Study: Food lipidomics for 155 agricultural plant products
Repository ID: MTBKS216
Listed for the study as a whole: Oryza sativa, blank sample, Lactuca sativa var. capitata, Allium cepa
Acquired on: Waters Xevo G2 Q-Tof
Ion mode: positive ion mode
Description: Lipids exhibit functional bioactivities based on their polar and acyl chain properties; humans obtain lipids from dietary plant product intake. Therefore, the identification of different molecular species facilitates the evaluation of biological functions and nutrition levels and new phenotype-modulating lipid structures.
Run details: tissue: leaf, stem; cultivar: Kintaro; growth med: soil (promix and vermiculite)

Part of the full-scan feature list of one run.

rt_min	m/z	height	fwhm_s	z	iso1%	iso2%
2.97	778.536	6.4e2	14	-	-	-
2.97	111.092	4.9e2	11	-	-	-
2.97	520.348	4.6e2	11	-	-	-
3.00	573.408	1.6e3	5	-	-	-
3.00	609.455	1.6e3	6	1	28	-
3.00	798.566	1.2e3	12	-	-	-
3.00	591.442	1.2e3	5	-	-	-
3.00	847.574	5.8e2	14	-	-	-
3.00	834.553	5.6e2	7	-	-	-
3.00	171.142	4.7e2	6	-	-	-
3.02	811.492	1.1e3	6	-	-	-
3.02	237.184	7.4e2	14	-	-	-
3.02	163.110	5.1e2	21	-	-	-
3.02	128.107	3.9e2	19	-	-	-
3.02	802.549	3.5e2	8	-	-	-
3.03	733.560	4.9e2	11	-	-	-
3.04	425.293	1.1e3	12	-	-	-
3.04	733.547	4.6e2	8	1	68	-
3.05	147.931	1.0e3	51	-	-	-
3.05	796.562	7.8e2	5	-	-	-
3.05	714.509	5.4e2	10	-	-	-
3.05	171.150	5.3e2	3	-	-	-
3.07	435.801	6.6e2	22	-	-	-
3.07	111.090	5.4e2	5	-	-	-
3.07	617.417	5.0e2	5	-	-	-
3.07	419.775	4.4e2	3	-	-	-
3.07	604.448	3.7e2	8	-	-	-
3.09	422.291	1.2e3	16	-	-	-
3.09	412.778	8.2e2	10	-	-	-
3.09	351.277	6.4e2	7	-	-	-
3.12	191.070	6.6e2	9	-	-	-
3.12	422.328	5.9e2	9	-	-	-
3.12	948.633	4.4e2	16	-	-	-
3.16	436.337	1.1e3	9	-	-	-
3.16	182.128	8.1e2	25	-	-	-
3.16	710.483	6.4e2	24	-	-	-
3.16	429.785	5.5e2	16	-	-	-
3.16	815.539	5.2e2	18	-	-	-
3.16	712.496	5.1e2	18	-	-	-
3.20	170.129	6.6e2	25	-	-	-
